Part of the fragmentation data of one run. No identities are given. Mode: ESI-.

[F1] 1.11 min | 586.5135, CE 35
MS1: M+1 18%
very strong [50-100%]: m/z 227.2013, 255.2328, 256.2360
strong [20-50%]: m/z 228.2047
weak [0-5%]: m/z 159.0843, 171.1385, 177.0550, 253.2172, 254.2203, 257.2390

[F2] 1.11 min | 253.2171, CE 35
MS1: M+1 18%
very strong [50-100%]: m/z 253.2170

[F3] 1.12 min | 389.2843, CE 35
very strong [50-100%]: m/z 59.0136

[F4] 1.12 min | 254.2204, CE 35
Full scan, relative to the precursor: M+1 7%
very strong [50-100%]: m/z 254.2204
weak [0-5%]: m/z 59.0135

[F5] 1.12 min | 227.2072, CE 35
very strong [50-100%]: m/z 227.2013

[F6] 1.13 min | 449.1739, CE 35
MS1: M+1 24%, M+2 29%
very strong [50-100%]: m/z 152.9954, 253.2172, 281.2483
strong [20-50%]: m/z 59.0134, 78.9586, 255.2327
medium [5-20%]: m/z 61.9878, 62.9637, 80.9744, 254.2204, 282.2518, 332.3678, 355.1673, 385.1780

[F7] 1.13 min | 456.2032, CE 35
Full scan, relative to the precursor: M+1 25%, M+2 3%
very strong [50-100%]: m/z 227.2012
strong [20-50%]: m/z 59.0134, 61.9879, 80.9163, 228.2043
medium [5-20%]: m/z 81.0762, 133.1148, 152.9955, 157.8364

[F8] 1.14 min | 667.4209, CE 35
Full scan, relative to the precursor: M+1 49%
very strong [50-100%]: m/z 253.2170
weak [0-5%]: m/z 254.2203

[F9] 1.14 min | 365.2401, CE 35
very strong [50-100%]: m/z 281.2480
strong [20-50%]: m/z 59.0133, 99.0135, 126.1603, 151.0748, 177.7987

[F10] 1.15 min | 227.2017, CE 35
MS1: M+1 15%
very strong [50-100%]: m/z 227.2013
weak [0-5%]: m/z 59.0135

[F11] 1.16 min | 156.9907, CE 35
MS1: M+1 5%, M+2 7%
very strong [50-100%]: m/z 59.0135

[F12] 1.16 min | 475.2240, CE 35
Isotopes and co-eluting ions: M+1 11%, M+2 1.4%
very strong [50-100%]: m/z 59.0135
medium [5-20%]: m/z 60.0168, 61.0178, 61.9880

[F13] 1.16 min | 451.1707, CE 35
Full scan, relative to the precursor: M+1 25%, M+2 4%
very strong [50-100%]: m/z 61.9879, 152.9954, 255.2329
strong [20-50%]: m/z 52.0271, 58.0326, 59.0437, 83.9086, 205.1569, 229.9754, 266.9476, 394.4822, 407.1593, 430.9102

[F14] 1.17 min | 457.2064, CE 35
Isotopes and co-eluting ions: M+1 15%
very strong [50-100%]: m/z 61.9881
strong [20-50%]: m/z 59.0134, 150.0045, 152.9954, 286.7669
medium [5-20%]: m/z 71.0274, 146.8459, 149.9806, 388.6970

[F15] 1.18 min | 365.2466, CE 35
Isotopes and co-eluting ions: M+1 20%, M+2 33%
very strong [50-100%]: m/z 61.9881
medium [5-20%]: m/z 59.0133, 67.9482, 310.9382

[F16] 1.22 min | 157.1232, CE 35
very strong [50-100%]: m/z 59.0135
weak [0-5%]: m/z 157.1231

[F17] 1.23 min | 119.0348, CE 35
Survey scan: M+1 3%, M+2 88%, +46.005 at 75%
very strong [50-100%]: m/z 59.0135

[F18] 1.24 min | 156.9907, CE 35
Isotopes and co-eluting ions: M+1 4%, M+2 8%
very strong [50-100%]: m/z 59.0135

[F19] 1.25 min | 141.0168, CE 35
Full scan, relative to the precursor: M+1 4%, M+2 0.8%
very strong [50-100%]: m/z 59.0135

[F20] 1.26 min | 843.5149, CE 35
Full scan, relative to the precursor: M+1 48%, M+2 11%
very strong [50-100%]: m/z 255.2326
strong [20-50%]: m/z 152.9954, 253.2170, 452.2771, 645.4492
medium [5-20%]: m/z 78.9586, 153.0662, 281.2483, 389.2101, 391.2251, 409.2360
weak [0-5%]: m/z 140.0116, 197.0562, 282.2517

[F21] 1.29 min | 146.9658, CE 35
very strong [50-100%]: m/z 55.2243, 61.9879, 63.6374, 69.2968
strong [20-50%]: m/z 99.0077, 131.6800

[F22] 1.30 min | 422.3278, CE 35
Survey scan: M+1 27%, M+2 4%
very strong [50-100%]: m/z 59.0135
weak [0-5%]: m/z 225.1857

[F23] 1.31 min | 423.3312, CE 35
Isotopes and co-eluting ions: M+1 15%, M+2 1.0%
very strong [50-100%]: m/z 59.0135
strong [20-50%]: m/z 227.2013
medium [5-20%]: m/z 60.0168
weak [0-5%]: m/z 78.9588, 196.0377, 226.1892

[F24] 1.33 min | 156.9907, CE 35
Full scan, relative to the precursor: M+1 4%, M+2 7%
very strong [50-100%]: m/z 59.0135

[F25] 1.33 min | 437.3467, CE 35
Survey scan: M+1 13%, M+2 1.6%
very strong [50-100%]: m/z 59.0135
medium [5-20%]: m/z 60.0167, 78.9585, 152.9953, 241.2167, 255.2330
weak [0-5%]: m/z 61.9880, 78.9611, 79.9830, 87.0083, 253.2169, 254.2204, 256.2359, 399.2613

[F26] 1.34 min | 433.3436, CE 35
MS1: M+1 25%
very strong [50-100%]: m/z 374.2445
medium [5-20%]: m/z 59.0135
weak [0-5%]: m/z 159.9649, 196.1907, 266.1396, 400.1562

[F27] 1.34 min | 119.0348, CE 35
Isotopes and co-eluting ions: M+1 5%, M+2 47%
very strong [50-100%]: m/z 59.0135

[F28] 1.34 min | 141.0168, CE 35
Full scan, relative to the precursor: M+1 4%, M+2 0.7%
very strong [50-100%]: m/z 59.0135
weak [0-5%]: m/z 78.9183

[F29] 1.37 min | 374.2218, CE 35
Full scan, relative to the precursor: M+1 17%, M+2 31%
very strong [50-100%]: m/z 59.0134, 374.2201
strong [20-50%]: m/z 78.9181, 111.9816, 120.9855, 167.1329, 244.9632, 261.2943, 267.7510, 309.9926, 332.7931

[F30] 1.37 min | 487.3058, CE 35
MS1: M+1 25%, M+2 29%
very strong [50-100%]: m/z 487.3050
weak [0-5%]: m/z 68.0631, 264.9665, 376.8264, 435.4440

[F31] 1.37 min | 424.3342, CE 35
very strong [50-100%]: m/z 227.2012
medium [5-20%]: m/z 59.0133, 78.9585, 196.0374, 228.2045
weak [0-5%]: m/z 80.9163, 88.9316, 119.1568, 125.8839, 140.0116, 175.9832, 177.8760, 214.0491, 407.7325

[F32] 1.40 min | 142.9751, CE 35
very strong [50-100%]: m/z 59.0135
medium [5-20%]: m/z 80.9164

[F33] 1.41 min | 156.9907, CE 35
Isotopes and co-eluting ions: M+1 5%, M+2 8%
very strong [50-100%]: m/z 59.0135

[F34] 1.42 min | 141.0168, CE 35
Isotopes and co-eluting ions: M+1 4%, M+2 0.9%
very strong [50-100%]: m/z 59.0135
medium [5-20%]: m/z 78.9186

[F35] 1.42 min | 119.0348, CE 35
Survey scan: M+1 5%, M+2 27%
very strong [50-100%]: m/z 59.0135

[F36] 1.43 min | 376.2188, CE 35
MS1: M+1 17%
very strong [50-100%]: m/z 78.9183, 80.9163, 376.2201
strong [20-50%]: m/z 59.0135, 94.9242, 107.8921, 108.9013, 342.9977

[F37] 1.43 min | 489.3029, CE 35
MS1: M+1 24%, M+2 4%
very strong [50-100%]: m/z 489.3031
medium [5-20%]: m/z 59.0132, 71.0687, 135.8703, 142.9407, 222.8226, 281.0379, 281.6942, 286.9676, 352.2651, 388.1969

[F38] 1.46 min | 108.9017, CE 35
very strong [50-100%]: m/z 51.9023, 53.1137, 53.6568, 58.1338, 61.2726, 67.2138, 68.3413, 69.1646, 69.2622, 74.4925, 76.3727, 76.5606, 92.8777, 97.0887

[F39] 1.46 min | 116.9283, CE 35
very strong [50-100%]: m/z 99.9255, 116.9281
medium [5-20%]: m/z 59.0134, 72.9347

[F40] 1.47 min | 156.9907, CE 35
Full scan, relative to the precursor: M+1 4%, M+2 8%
very strong [50-100%]: m/z 59.0135

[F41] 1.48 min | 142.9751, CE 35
very strong [50-100%]: m/z 59.0135
medium [5-20%]: m/z 80.9165
weak [0-5%]: m/z 60.0168

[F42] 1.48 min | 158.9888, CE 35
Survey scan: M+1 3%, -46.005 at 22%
very strong [50-100%]: m/z 59.0135
medium [5-20%]: m/z 61.0176
weak [0-5%]: m/z 60.0168, 96.0547, 116.9280, 118.0977, 119.8804, 123.8906, 144.0124

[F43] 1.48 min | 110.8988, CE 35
very strong [50-100%]: m/z 51.2055, 60.6055, 88.4965, 107.4059

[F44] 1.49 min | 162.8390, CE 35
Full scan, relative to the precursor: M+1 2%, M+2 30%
very strong [50-100%]: m/z 162.8385
medium [5-20%]: m/z 59.0135, 68.9252

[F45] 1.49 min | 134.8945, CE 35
very strong [50-100%]: m/z 134.8942
strong [20-50%]: m/z 99.9254
weak [0-5%]: m/z 59.0135, 115.9416

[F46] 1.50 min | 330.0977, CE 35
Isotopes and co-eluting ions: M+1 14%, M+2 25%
very strong [50-100%]: m/z 108.9016
medium [5-20%]: m/z 149.9871
weak [0-5%]: m/z 120.1478, 149.9805, 150.0012, 150.0078, 150.0144

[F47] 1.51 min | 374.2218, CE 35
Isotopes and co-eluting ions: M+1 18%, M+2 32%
very strong [50-100%]: m/z 59.0133, 92.9275, 164.0575
strong [20-50%]: m/z 52.0318, 62.0272, 78.9183, 83.9832, 88.1257, 132.1660, 374.2209

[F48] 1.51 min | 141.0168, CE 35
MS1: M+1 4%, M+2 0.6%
very strong [50-100%]: m/z 59.0135

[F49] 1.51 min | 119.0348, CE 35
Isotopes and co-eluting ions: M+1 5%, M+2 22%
very strong [50-100%]: m/z 59.0135

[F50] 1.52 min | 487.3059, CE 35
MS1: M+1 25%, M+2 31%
very strong [50-100%]: m/z 487.3049
strong [20-50%]: m/z 108.9016, 110.8987
medium [5-20%]: m/z 94.9247, 103.9632, 112.8956, 118.8468, 120.9941, 230.7488, 242.8164, 266.7559

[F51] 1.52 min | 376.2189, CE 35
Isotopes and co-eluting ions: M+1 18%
very strong [50-100%]: m/z 59.0134, 71.9284, 74.9314, 92.9275, 94.9245, 164.0572, 207.0545, 320.1786, 320.2010, 347.2629

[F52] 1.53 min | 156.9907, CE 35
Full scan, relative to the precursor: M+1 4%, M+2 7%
very strong [50-100%]: m/z 59.0135

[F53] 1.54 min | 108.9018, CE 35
very strong [50-100%]: m/z 108.9013
strong [20-50%]: m/z 56.8061, 57.0413, 59.4098, 68.3176, 68.5725, 74.8206

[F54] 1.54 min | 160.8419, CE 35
very strong [50-100%]: m/z 160.8417
medium [5-20%]: m/z 71.0134, 99.0082
weak [0-5%]: m/z 60.0167, 83.8924, 85.1198, 125.0135, 134.0755

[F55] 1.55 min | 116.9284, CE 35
very strong [50-100%]: m/z 99.9255, 116.9282
medium [5-20%]: m/z 59.0133
weak [0-5%]: m/z 70.0680, 71.0943

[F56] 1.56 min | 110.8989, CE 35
very strong [50-100%]: m/z 110.8986
strong [20-50%]: m/z 67.0184, 90.0636
medium [5-20%]: m/z 55.0588

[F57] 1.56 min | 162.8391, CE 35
very strong [50-100%]: m/z 162.8384
weak [0-5%]: m/z 52.3873, 63.0839, 66.7524, 75.8169, 85.1642, 124.1178

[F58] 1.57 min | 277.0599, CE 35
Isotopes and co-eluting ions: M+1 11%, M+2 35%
very strong [50-100%]: m/z 55.4621, 56.6767, 59.4076, 60.3816, 86.2801, 90.3926, 97.5200, 108.9015, 110.9091, 122.4454, 183.4279, 247.8280

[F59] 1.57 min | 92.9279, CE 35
very strong [50-100%]: m/z 92.9274
strong [20-50%]: m/z 58.3147, 63.2250, 63.6658, 65.0141, 82.7419

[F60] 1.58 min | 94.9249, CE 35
very strong [50-100%]: m/z 79.9569, 94.9245
strong [20-50%]: m/z 86.0978

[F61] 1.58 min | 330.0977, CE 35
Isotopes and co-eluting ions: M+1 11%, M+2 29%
very strong [50-100%]: m/z 108.9015
medium [5-20%]: m/z 103.9464, 130.0869, 131.0448, 266.0257, 276.9313, 302.2035

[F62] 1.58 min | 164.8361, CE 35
very strong [50-100%]: m/z 164.8357
medium [5-20%]: m/z 51.1894, 52.3402, 52.8372, 61.2999, 65.9226, 71.1173, 160.4171

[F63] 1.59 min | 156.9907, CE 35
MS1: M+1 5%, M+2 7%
very strong [50-100%]: m/z 59.0135
weak [0-5%]: m/z 69.0341

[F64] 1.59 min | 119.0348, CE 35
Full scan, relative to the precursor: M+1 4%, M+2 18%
very strong [50-100%]: m/z 59.0135

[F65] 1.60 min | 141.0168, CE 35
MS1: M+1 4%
very strong [50-100%]: m/z 59.0135
weak [0-5%]: m/z 76.0737, 91.9150, 94.1278, 121.1610, 123.9507

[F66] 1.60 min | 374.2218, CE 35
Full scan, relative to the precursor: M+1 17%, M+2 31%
very strong [50-100%]: m/z 164.0572, 338.1117
strong [20-50%]: m/z 59.0134, 60.9883, 93.0650, 101.9109, 140.0673, 147.9489, 239.7780, 286.7780, 301.8765

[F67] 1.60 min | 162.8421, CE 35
very strong [50-100%]: m/z 162.8383
medium [5-20%]: m/z 50.0168, 54.8506, 56.3445, 64.4952, 67.1426, 87.7516, 93.4565, 98.3668, 112.2721, 144.1024

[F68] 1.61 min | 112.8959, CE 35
very strong [50-100%]: m/z 51.7321, 62.3818, 68.9952, 69.0342, 82.2597, 90.1120, 101.8406

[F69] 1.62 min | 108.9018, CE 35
very strong [50-100%]: m/z 108.9016
medium [5-20%]: m/z 92.1909

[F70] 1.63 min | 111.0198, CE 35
very strong [50-100%]: m/z 111.0196
medium [5-20%]: m/z 78.9008

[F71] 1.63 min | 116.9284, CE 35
very strong [50-100%]: m/z 99.9254, 116.9282
strong [20-50%]: m/z 59.0134
medium [5-20%]: m/z 50.2537, 98.6361, 104.5501

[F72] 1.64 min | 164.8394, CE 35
very strong [50-100%]: m/z 164.8372
strong [20-50%]: m/z 74.9903, 118.1595, 121.0284, 149.1300

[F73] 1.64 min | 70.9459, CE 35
very strong [50-100%]: m/z 51.1580, 56.9226, 59.5171

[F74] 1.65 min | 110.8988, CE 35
very strong [50-100%]: m/z 110.8984
strong [20-50%]: m/z 51.1228, 55.3449, 56.3907, 59.5964, 59.9157, 92.2456

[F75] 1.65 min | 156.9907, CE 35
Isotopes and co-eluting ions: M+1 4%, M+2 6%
very strong [50-100%]: m/z 59.0135
weak [0-5%]: m/z 69.0340

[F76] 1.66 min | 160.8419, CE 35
very strong [50-100%]: m/z 160.8417
strong [20-50%]: m/z 71.0133, 99.0082
medium [5-20%]: m/z 55.0125, 70.1004, 97.8995, 129.8274

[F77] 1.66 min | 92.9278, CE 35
very strong [50-100%]: m/z 92.9275
strong [20-50%]: m/z 59.0135, 65.0140, 65.9980

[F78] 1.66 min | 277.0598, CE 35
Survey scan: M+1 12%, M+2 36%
very strong [50-100%]: m/z 76.0225, 97.0385, 100.1072, 152.1257, 243.8336

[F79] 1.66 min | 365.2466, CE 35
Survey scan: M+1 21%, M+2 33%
very strong [50-100%]: m/z 70.9456, 96.9113, 153.1885, 160.0396, 194.8427, 212.7952, 305.7938, 315.0243, 334.7854

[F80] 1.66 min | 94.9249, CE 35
very strong [50-100%]: m/z 94.9245
strong [20-50%]: m/z 54.7517, 61.6199, 68.4153, 68.6810

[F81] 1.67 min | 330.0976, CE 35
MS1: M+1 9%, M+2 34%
very strong [50-100%]: m/z 108.9016
strong [20-50%]: m/z 70.9456, 72.9426, 87.9720
medium [5-20%]: m/z 72.9758, 89.9691, 142.9721

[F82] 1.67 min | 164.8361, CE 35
very strong [50-100%]: m/z 164.8362
strong [20-50%]: m/z 54.9133, 74.0611, 98.0532

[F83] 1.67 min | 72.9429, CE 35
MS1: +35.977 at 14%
very strong [50-100%]: m/z 50.7993, 51.3341, 53.5388, 55.2085

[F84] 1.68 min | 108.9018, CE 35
very strong [50-100%]: m/z 108.9017
medium [5-20%]: m/z 50.6783, 51.1274, 56.3186, 58.7854, 61.6949, 65.9294, 66.9064, 69.3973, 74.2962, 82.8184, 93.4334, 106.2891

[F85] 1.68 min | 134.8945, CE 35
very strong [50-100%]: m/z 134.8942
strong [20-50%]: m/z 99.9254
weak [0-5%]: m/z 59.0133, 85.9213, 94.9692, 99.8724, 107.0361, 124.9463

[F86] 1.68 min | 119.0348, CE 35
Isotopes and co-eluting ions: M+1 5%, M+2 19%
very strong [50-100%]: m/z 59.0135

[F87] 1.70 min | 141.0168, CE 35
very strong [50-100%]: m/z 59.0135
weak [0-5%]: m/z 70.9456, 108.0802, 132.8909

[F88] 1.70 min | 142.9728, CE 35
very strong [50-100%]: m/z 59.0136
strong [20-50%]: m/z 72.9426
medium [5-20%]: m/z 78.8747, 109.9269

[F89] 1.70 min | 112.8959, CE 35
very strong [50-100%]: m/z 68.9953
strong [20-50%]: m/z 55.7679, 57.9917, 60.5341, 66.6245, 68.1657, 97.7316

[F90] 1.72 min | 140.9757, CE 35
very strong [50-100%]: m/z 59.0135
weak [0-5%]: m/z 70.9456, 103.0280, 138.9697

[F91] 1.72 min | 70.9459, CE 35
very strong [50-100%]: m/z 55.7119, 63.1469

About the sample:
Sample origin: Vibrio cholerae
Acquired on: Thermo Fusion Orbitrap
Strain: N16961 background
Material: bacterial cells
Method: hilic neg
Run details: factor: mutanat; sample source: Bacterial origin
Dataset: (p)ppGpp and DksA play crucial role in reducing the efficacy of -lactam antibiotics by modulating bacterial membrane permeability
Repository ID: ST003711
